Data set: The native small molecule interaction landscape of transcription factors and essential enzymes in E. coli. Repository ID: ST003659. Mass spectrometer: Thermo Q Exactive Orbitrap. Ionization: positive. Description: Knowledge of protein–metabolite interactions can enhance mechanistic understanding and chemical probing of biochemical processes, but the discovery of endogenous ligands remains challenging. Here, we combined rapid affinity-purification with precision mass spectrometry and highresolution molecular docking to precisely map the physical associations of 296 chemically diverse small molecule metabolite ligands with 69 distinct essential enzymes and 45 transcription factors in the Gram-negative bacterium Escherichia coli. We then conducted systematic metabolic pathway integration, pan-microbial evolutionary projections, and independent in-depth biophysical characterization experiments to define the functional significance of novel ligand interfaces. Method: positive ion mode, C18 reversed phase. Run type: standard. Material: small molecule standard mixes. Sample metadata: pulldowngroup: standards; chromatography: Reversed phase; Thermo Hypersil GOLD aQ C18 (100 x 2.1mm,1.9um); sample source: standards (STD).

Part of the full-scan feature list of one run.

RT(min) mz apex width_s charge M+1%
3.60 257.139 1.1e4 12 - -
3.60 365.159 9.6e3 7 - -
3.62 179.107 1.2e5 11 - -
3.62 245.118 2.7e4 13 - -
3.62 322.953 2.4e4 32 - -
3.62 499.829 1.9e4 15 - -
3.62 318.192 1.7e4 13 - -
3.62 385.229 1.6e4 4 - -
3.62 267.102 1.5e4 6 - -
3.62 173.100 1.5e4 13 - -
3.62 337.164 1.4e4 10 - -
3.62 291.122 1.2e4 6 - -
3.62 279.066 1.0e4 6 - -
3.64 255.121 1.7e5 6 - -
3.64 272.144 7.8e4 10 1 29
3.64 158.027 5.0e4 6 - -
3.64 236.072 3.3e4 4 - -
3.64 332.026 3.3e4 4 - -
3.64 182.977 1.8e4 17 - -
3.64 489.807 1.7e4 14 - -
3.64 251.071 1.5e4 9 - -
3.64 290.212 1.3e4 4 - -
3.64 279.122 1.2e4 13 - -
3.64 296.900 1.1e4 6 - -
3.66 225.111 6.0e4 18 - -
3.66 282.884 4.4e4 17 - -
3.66 279.159 3.9e4 52 - -
3.66 318.280 2.3e4 13 - -
3.66 226.217 1.8e4 7 - -
3.66 297.280 1.1e4 7 - -
3.68 209.118 6.0e4 6 - -
3.68 205.102 2.5e4 7 - -
3.69 248.201 7.1e4 6 - -
3.69 365.208 5.3e4 8 - -
3.69 212.165 4.9e4 6 - -
3.69 609.282 4.4e4 4 - -
3.69 271.191 1.8e4 9 - -
3.69 203.128 1.5e4 4 - -
3.69 387.202 1.5e4 7 - -
3.71 271.061 9.9e4 8 1 16
3.71 214.181 4.7e4 6 - -
3.71 485.812 2.7e4 19 - -
3.71 177.993 2.2e4 17 - -
3.71 275.126 1.6e4 14 - -
3.71 249.185 1.3e4 10 - -
3.71 187.061 1.2e4 7 - -
3.71 329.006 1.2e4 12 - -
3.73 338.197 1.6e5 4 1 19
3.73 310.202 6.9e4 4 - -
3.73 295.096 3.1e4 6 - -
3.73 405.176 3.0e4 19 - -
3.73 219.102 2.5e4 8 - -
3.73 283.154 2.3e4 15 - -
3.73 207.101 2.3e4 12 - -
3.73 304.227 2.0e4 5 - -
3.73 186.149 1.9e4 13 - -
3.73 369.171 1.8e4 4 - -
3.73 450.334 1.7e4 8 - -
3.73 377.136 1.7e4 4 - -
3.73 195.066 1.5e4 12 - -
3.73 189.164 1.2e4 7 - -
3.73 442.302 1.2e4 12 - -
3.73 207.986 1.0e4 10 - -
3.75 313.126 1.1e5 6 - -
3.75 235.097 9.0e4 5 - -
3.75 291.144 5.1e4 5 - -
3.75 237.091 4.3e4 8 - -
3.75 355.154 3.8e4 7 - -
3.75 320.295 3.5e4 7 - -
3.75 202.123 2.7e4 4 - -
3.75 301.071 2.1e4 5 - -
3.75 281.175 1.9e4 17 - -
3.75 265.107 1.9e4 30 - -
3.75 186.928 1.8e4 15 - -
3.75 251.092 1.7e4 15 - -
3.75 251.976 1.5e4 16 - -
3.77 222.113 1.0e5 275 - -
3.77 151.112 8.1e4 5 - -
3.77 364.170 7.7e4 7 - -
3.77 239.128 7.2e4 5 - -
3.77 253.107 4.4e4 9 - -
3.77 328.212 3.7e4 11 - -
3.77 471.797 3.2e4 67 - -
3.77 203.144 1.6e4 13 - -
3.77 241.180 1.3e4 14 - -
3.79 418.259 8.1e4 7 - -
3.79 306.243 6.9e4 4 - -
3.79 322.238 6.8e4 7 - -
3.79 396.322 3.8e4 16 - -
3.79 295.153 3.6e4 70 - -
3.79 411.848 3.1e4 63 - -
3.79 247.097 2.4e4 14 - -
3.79 323.147 2.3e4 20 - -
3.80 211.566 1.8e5 5 - -
3.80 379.223 1.7e5 5 1 21
3.80 360.060 1.6e5 4 - -
3.80 378.097 1.6e5 4 - -
3.80 275.070 1.5e5 4 - -
3.80 202.160 1.5e5 5 - -
3.80 247.075 1.5e5 4 - -
3.80 351.029 1.4e5 5 - -
3.80 331.115 1.3e5 7 - -
3.80 365.053 1.3e5 5 - -
3.80 439.071 1.3e5 5 - -
3.80 329.108 1.2e5 5 - -
3.80 290.044 1.2e5 4 - -
3.80 392.076 1.2e5 5 - -
3.80 305.031 1.1e5 5 - -
3.80 333.063 1.1e5 4 - -
3.80 392.327 9.8e4 35 - -
3.80 191.049 7.7e4 4 - -
3.80 377.102 7.6e4 4 - -
3.80 261.110 6.0e4 6 - -
3.80 192.138 6.0e4 4 - -
3.80 171.063 4.8e4 164 - -
3.80 241.107 3.1e4 14 - -
3.80 297.206 3.1e4 7 - -
3.80 178.123 2.7e4 57 - -
3.80 309.132 2.3e4 18 - -
3.80 290.160 1.8e4 10 - -
3.80 328.321 1.7e4 18 - -
3.82 173.961 1.6e5 6 - -
3.82 167.086 1.4e5 5 - -
3.82 306.191 9.1e4 5 - -
3.82 304.212 7.6e4 7 - -
3.82 157.101 7.5e4 4 - -
3.82 259.118 7.2e4 18 - -
3.82 308.164 7.0e4 5 - -
3.82 165.070 6.4e4 5 - -
3.82 335.040 4.5e4 4 - -
3.82 369.189 4.3e4 8 - -
3.82 160.990 4.1e4 31 - -
3.82 231.159 3.6e4 7 - -
3.82 441.210 3.1e4 10 - -
3.82 189.127 2.4e4 9 - -
3.82 453.344 2.2e4 12 - -
3.84 217.052 1.8e5 5 - -
3.84 215.107 1.6e5 4 - -
3.84 240.138 1.2e5 7 - -
3.84 205.075 1.1e5 5 - -
3.84 263.040 1.1e5 6 - -
3.84 233.068 8.6e4 6 - -
3.84 333.136 8.5e4 5 - -
3.84 281.051 8.2e4 5 - -
3.84 159.080 7.5e4 6 - -
3.84 248.071 7.3e4 6 - -
3.84 249.042 6.6e4 5 - -
3.84 219.091 5.7e4 4 - -
3.84 233.096 4.6e4 7 - -
3.84 276.066 4.6e4 4 - -
3.84 234.066 4.4e4 5 - -
3.84 237.128 4.4e4 4 - -
3.84 263.058 4.0e4 6 - -
3.84 290.115 3.7e4 6 - -
3.84 293.118 3.6e4 7 - -
3.84 284.186 3.6e4 5 - -
3.84 243.159 2.4e4 29 - -
3.84 401.217 2.4e4 7 - -
3.84 295.116 2.2e4 16 - -
3.85 356.280 1.9e5 5 - -
3.85 275.040 1.8e5 5 - -
3.85 260.071 1.7e5 5 - -
3.85 261.042 1.6e5 5 - -
3.85 217.075 1.5e5 5 - -
3.85 283.154 1.4e5 5 - -
3.85 268.133 1.4e5 8 - -
3.85 339.126 1.4e5 4 - -
3.85 371.152 1.3e5 3 - -
3.85 231.091 1.2e5 5 - -
3.85 275.058 1.2e5 5 - -
3.85 278.082 1.0e5 4 - -
3.85 327.126 1.0e5 4 - -
3.85 359.152 9.8e4 3 - -
3.85 199.064 8.7e4 4 - -
3.85 288.066 8.4e4 4 - -
3.85 249.128 8.3e4 5 - -
3.85 300.181 7.6e4 5 - -
3.85 351.162 6.9e4 4 - -
3.85 246.066 6.3e4 4 - -
3.85 245.096 6.2e4 4 - -
3.85 259.083 5.6e4 3 - -
3.85 533.204 5.3e4 4 - -
3.85 307.067 5.2e4 4 - -
3.85 339.162 5.1e4 4 - -
3.85 263.107 5.0e4 4 - -
3.85 199.027 4.9e4 4 - -
3.85 302.082 4.8e4 4 - -
3.85 223.112 4.8e4 6 - -
3.85 266.081 4.2e4 4 - -
3.85 233.048 3.9e4 4 - -
3.85 391.014 3.7e4 5 - -
3.85 289.142 3.7e4 11 - -
3.85 307.153 3.5e4 16 - -
3.85 487.199 3.4e4 4 - -
3.85 360.967 3.4e4 5 - -
3.85 251.092 3.2e4 7 - -
3.85 287.095 2.4e4 6 - -
3.85 275.125 2.2e4 4 - -
3.85 241.069 2.2e4 27 - -
3.85 238.152 2.1e4 6 - -
3.85 381.227 2.0e4 10 - -
3.85 321.132 1.9e4 27 - -
3.87 155.143 1.4e5 7 - -
3.87 293.050 1.4e5 4 - -
3.87 257.106 1.4e5 6 - -
3.87 245.068 1.3e5 4 - -
3.87 255.068 1.3e5 7 - -
3.87 274.217 1.0e5 5 - -
3.87 314.082 1.0e5 6 - -
3.87 179.162 9.8e4 6 - -
3.87 275.117 9.7e4 5 - -
3.87 223.097 9.1e4 7 - -
3.87 323.022 8.1e4 4 - -
3.87 263.050 8.0e4 6 - -
3.87 239.201 7.9e4 8 - -
3.87 271.083 5.2e4 6 - -
3.87 341.165 5.2e4 4 - -
3.87 351.093 4.4e4 5 - -
3.87 435.198 4.1e4 4 - -
3.87 311.130 4.0e4 11 - -
3.87 367.175 3.7e4 8 - -
3.87 199.097 3.7e4 16 - -
3.87 341.064 3.0e4 5 - -
3.87 265.047 2.7e4 4 - -
3.87 352.170 2.6e4 6 - -
3.87 393.331 2.5e4 16 - -
3.89 359.212 1.8e5 4 - -
3.89 307.097 7.7e4 5 - -
3.89 245.115 4.5e4 12 - -
3.89 440.223 3.6e4 6 - -
3.89 367.211 2.8e4 11 - -
3.90 530.297 9.2e4 6 1 26
3.90 323.059 8.7e4 4 - -
3.90 338.197 8.0e4 5 - -
3.90 343.152 3.9e4 4 - -
3.90 240.160 3.8e4 4 - -
3.90 211.097 3.7e4 32 - -
3.90 350.191 3.0e4 5 - -
3.90 180.985 3.0e4 10 - -
3.90 244.134 2.9e4 5 - -
3.90 330.221 2.4e4 5 - -
3.90 295.064 2.3e4 5 - -
3.90 355.155 2.1e4 8 - -
3.90 238.189 2.0e4 7 - -
3.92 277.142 8.6e4 5 - -
3.92 266.173 7.7e4 4 - -
3.92 244.191 7.0e4 4 - -
3.92 159.092 5.4e4 4 - -
3.92 273.110 4.9e4 5 - -
3.92 638.304 3.1e4 4 - -
3.92 345.299 3.0e4 13 - -
3.92 272.186 3.0e4 4 - -
3.92 535.254 2.6e4 12 - -
3.92 177.993 2.3e4 7 - -
3.92 453.860 2.0e4 7 - -
3.94 195.102 1.3e5 9 - -
3.94 180.136 7.0e4 4 - -
3.94 326.197 4.1e4 4 - -
3.94 362.218 3.8e4 12 - -
3.94 222.000 1.9e4 5 - -
3.94 191.180 1.6e4 8 - -
3.96 388.264 1.5e5 5 1 32
3.96 409.229 1.4e5 5 - -
3.96 199.076 1.2e5 5 - -
3.96 228.196 8.9e4 4 - -
3.96 251.107 6.8e4 14 - -
3.96 377.260 5.4e4 4 - -
3.96 262.217 4.8e4 5 - -
3.96 422.233 4.6e4 8 - -
3.96 202.217 3.9e4 4 - -
3.96 294.222 2.1e4 6 - -
3.96 225.185 2.0e4 23 - -
3.96 185.118 1.4e4 7 - -
3.98 440.259 1.2e5 5 - -
3.98 262.238 1.0e5 6 - -
3.98 417.153 1.0e5 5 - -
3.98 177.164 8.1e4 6 - -
3.98 415.233 7.7e4 8 - -
3.98 279.094 6.3e4 9 - -
3.98 340.213 4.9e4 4 - -
3.98 395.171 3.1e4 4 - -
3.98 455.226 2.8e4 7 - -
3.98 282.884 2.8e4 8 - -
3.98 275.278 1.6e4 6 - -
4.00 173.096 4.6e4 16 - -
4.00 351.121 3.9e4 11 - -
4.00 165.139 3.9e4 4 - -
4.00 205.102 3.4e4 17 - -
4.00 365.158 2.8e4 11 - -
4.00 297.233 2.7e4 11 - -
4.00 281.913 2.4e4 14 - -
4.01 429.249 1.4e5 4 - -
4.01 411.238 1.3e5 6 - -
4.01 168.078 1.1e5 4 - -
4.01 307.189 9.4e4 16 - -
4.01 327.142 7.4e4 5 - -
4.01 451.231 5.4e4 7 - -
4.01 293.136 5.4e4 9 - -
4.01 184.112 4.4e4 5 - -
4.01 185.081 4.4e4 8 - -
4.01 255.196 4.4e4 72 - -
4.01 305.158 3.9e4 20 - -
4.01 311.147 3.1e4 8 - -
4.01 336.254 2.7e4 5 - -
4.03 231.157 1.9e5 5 - -
4.03 213.076 1.8e5 4 - -
4.03 194.094 1.5e5 4 - -
4.03 403.087 1.4e5 5 - -
4.03 364.179 1.3e5 3 - -
4.03 231.099 1.3e5 5 - -
4.03 281.100 1.2e5 4 - -
4.03 328.072 1.2e5 4 - -
4.03 183.138 1.2e5 9 - -
4.03 215.090 1.1e5 5 - -
4.03 285.128 1.0e5 3 - -
4.03 434.212 9.7e4 4 - -
4.03 333.055 9.6e4 4 - -
4.03 283.064 9.2e4 4 - -
4.03 341.118 8.1e4 4 - -
4.03 421.759 7.8e4 4 - -
4.03 263.125 7.3e4 5 - -
4.03 157.101 7.1e4 5 - -
4.03 167.034 6.8e4 5 - -
4.03 240.196 6.6e4 5 - -
4.03 258.207 6.6e4 5 - -
4.03 352.097 6.2e4 4 - -
4.03 223.042 6.1e4 4 - -
4.03 407.269 4.8e4 4 - -
4.03 321.169 4.4e4 29 - -
4.03 273.149 4.0e4 6 - -
4.03 289.165 4.0e4 5 - -
4.03 467.802 3.8e4 139 - -
4.03 189.127 3.7e4 7 - -
4.03 263.164 3.6e4 22 - -
4.03 157.086 3.5e4 5 - -
4.03 528.254 3.4e4 5 - -
4.03 484.228 3.3e4 4 - -
4.03 205.086 3.1e4 19 - -
4.03 285.170 2.8e4 12 - -
4.03 271.154 2.7e4 23 - -
4.03 257.175 2.6e4 19 - -
4.03 425.215 2.3e4 26 - -
4.05 445.161 1.9e5 187 1 26
4.05 245.175 1.6e5 5 - -
4.05 297.078 1.5e5 5 - -
4.05 183.102 1.3e5 8 - -
4.05 197.154 1.3e5 7 - -
4.05 173.962 1.1e5 6 - -
4.05 299.080 1.0e5 4 - -
4.05 259.190 1.0e5 5 - -
4.05 275.164 9.5e4 27 - -
4.05 205.123 7.4e4 17 - -
4.05 301.075 6.7e4 6 - -
4.05 332.203 6.6e4 4 - -
4.05 251.036 6.5e4 4 - -
4.05 155.070 5.9e4 6 - -
4.05 356.207 4.5e4 7 - -
4.05 477.249 3.0e4 14 - -
4.05 423.237 2.8e4 12 - -
4.05 299.295 2.5e4 36 - -
4.05 383.243 2.4e4 11 - -
4.05 407.205 2.1e4 14 - -
4.05 498.369 1.9e4 6 - -
4.06 237.080 1.5e5 13 - -
4.06 350.175 8.4e4 3 - -
4.06 247.170 7.6e4 20 - -
4.06 374.269 5.6e4 5 - -
4.06 241.038 4.8e4 12 - -
4.06 227.022 4.6e4 9 - -
4.06 331.152 3.8e4 23 - -
4.06 313.180 3.6e4 10 - -
4.06 297.170 3.3e4 33 - -
4.06 361.163 3.1e4 5 - -
4.06 331.190 2.6e4 5 - -
4.06 213.113 2.2e4 21 - -
4.08 235.133 1.7e5 8 - -
4.08 309.169 1.4e5 9 - -
4.08 257.084 1.4e5 4 - -
4.08 285.079 1.2e5 5 - -
4.08 330.113 1.2e5 4 - -
4.08 378.213 1.1e5 16 - -
4.08 457.244 1.0e5 6 - -
4.08 459.240 9.1e4 6 - -
4.08 479.226 7.2e4 5 - -
4.08 366.228 6.8e4 5 - -
4.08 293.061 6.2e4 4 - -
4.08 289.110 6.1e4 4 - -
4.08 352.212 5.3e4 6 - -
4.08 221.096 3.7e4 12 - -
4.08 327.180 3.3e4 30 - -
4.08 383.168 2.3e4 12 - -
4.10 407.249 1.9e5 6 1 28
4.10 327.009 1.8e5 5 - -
4.10 329.006 1.6e5 5 - -
4.10 406.217 1.5e5 4 - -
4.10 436.235 1.5e5 6 1 28
4.10 283.191 1.2e5 7 - -
4.10 351.032 8.3e4 5 - -
4.10 251.000 7.6e4 5 - -
4.10 500.259 7.2e4 6 - -
